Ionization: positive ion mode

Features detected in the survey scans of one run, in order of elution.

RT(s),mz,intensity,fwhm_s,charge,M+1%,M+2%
634,444.330,4.0e3,8,-,-,-
634,428.333,3.2e3,5,-,-,-
635,361.234,2.2e4,3,1,18,-
635,359.239,2.0e4,3,-,-,-
635,145.263,1.8e4,1,-,-,-
635,149.930,1.4e4,2,-,-,-
635,121.965,1.3e4,2,-,-,-
635,447.901,9.3e3,2,-,-,-
635,326.876,7.9e3,3,-,-,-
635,123.963,7.0e3,2,-,-,-
635,301.075,6.8e3,3,-,-,-
635,177.112,6.7e3,7,-,-,-
635,316.926,6.0e3,3,1,15,52
635,191.127,5.8e3,6,-,-,-
635,425.213,5.1e3,3,-,-,-
635,243.941,5.0e3,4,-,-,-
635,62.930,4.8e3,2,-,-,-
635,333.152,4.2e3,4,-,-,-
635,377.178,3.2e3,3,-,-,-
635,379.912,3.0e3,3,-,-,-
635,166.107,2.1e4,6,-,-,-
635,236.070,1.6e4,4,-,-,-
635,148.086,1.6e4,3,-,-,-
635,576.410,1.5e4,3,-,-,-
635,532.383,1.2e4,5,1,27,-
635,713.441,1.1e4,3,-,-,-
635,189.112,9.6e3,7,-,-,-
635,162.102,6.5e3,16,-,-,-
635,204.124,6.1e3,3,-,-,-
635,254.138,5.7e3,3,-,-,-
635,515.890,4.3e3,2,-,-,-
635,441.297,4.2e3,3,-,-,-
635,561.414,4.0e3,3,-,-,-
635,517.387,3.8e3,2,-,-,-
635,295.165,3.6e3,2,-,-,-
635,583.876,3.5e3,2,-,-,-
635,651.865,3.5e3,1,-,-,-
635,140.117,3.5e3,3,-,-,-
635,719.852,3.0e3,1,-,-,-
635,620.436,1.2e4,3,1,31,-
635,206.138,7.5e3,2,-,-,-
635,207.124,6.7e3,2,-,-,-
635,213.113,5.4e3,2,-,-,-
635,175.096,4.4e3,10,-,-,-
635,479.250,4.4e3,2,-,-,-
636,666.486,2.1e4,2,-,-,-
636,826.561,2.0e4,2,-,-,-
636,524.275,1.4e4,1,-,-,-
636,309.087,1.3e4,2,-,-,-
636,810.887,2.1e4,1,-,-,-
636,820.527,1.4e4,2,-,-,-
636,783.072,1.4e4,1,-,-,-
636,858.590,1.3e4,2,-,-,-
636,825.537,1.3e4,2,-,-,-
636,749.508,1.1e4,1,-,-,-
636,856.573,1.1e4,2,-,-,-
636,818.591,2.3e4,2,-,-,-
636,751.052,2.2e4,1,-,-,-
636,779.555,1.9e4,1,-,-,-
636,842.521,1.9e4,2,1,33,-
636,870.542,1.5e4,2,-,-,-
636,729.587,1.5e4,2,1,66,-
636,362.883,1.5e4,1,-,-,-
636,764.058,1.5e4,1,1,57,-
636,764.547,1.4e4,2,-,-,-
636,894.539,1.3e4,2,-,-,-
636,405.793,1.3e4,2,-,-,-
636,216.947,1.2e4,2,-,-,-
636,384.287,1.1e4,2,-,-,-
636,234.883,1.1e4,2,-,-,-
636,544.339,1.1e4,2,-,-,-
636,794.076,9.9e3,2,-,-,-
636,199.950,9.8e3,2,-,-,-
636,223.990,9.5e3,2,-,-,-
636,461.799,9.4e3,2,-,-,-
636,390.768,9.2e3,2,-,-,-
636,775.044,8.7e3,1,-,-,-
636,800.520,8.6e3,2,-,-,-
636,784.065,8.2e3,1,-,-,-
636,438.792,7.9e3,2,-,-,-
636,530.323,7.5e3,3,-,-,-
636,373.271,6.2e3,3,-,-,-
636,866.512,6.1e3,2,-,-,-
636,346.259,5.7e3,2,-,-,-
636,250.896,4.4e3,2,-,-,-
636,802.517,3.6e3,3,-,-,-
636,362.257,2.2e4,2,-,-,-
636,426.318,2.0e4,2,2,74,-
636,603.538,2.0e4,3,1,37,-
636,364.259,2.0e4,2,-,-,-
636,361.272,1.9e4,2,-,-,-
636,763.609,1.8e4,2,-,-,-
636,815.693,1.7e4,2,1,37,-
636,773.616,1.6e4,2,-,-,-
636,477.757,1.6e4,2,-,-,-
636,143.980,1.6e4,2,-,-,-
636,336.218,1.6e4,2,-,-,-
636,404.787,1.6e4,2,2,42,-
636,738.530,1.5e4,2,-,-,-
636,385.755,1.5e4,1,-,-,-
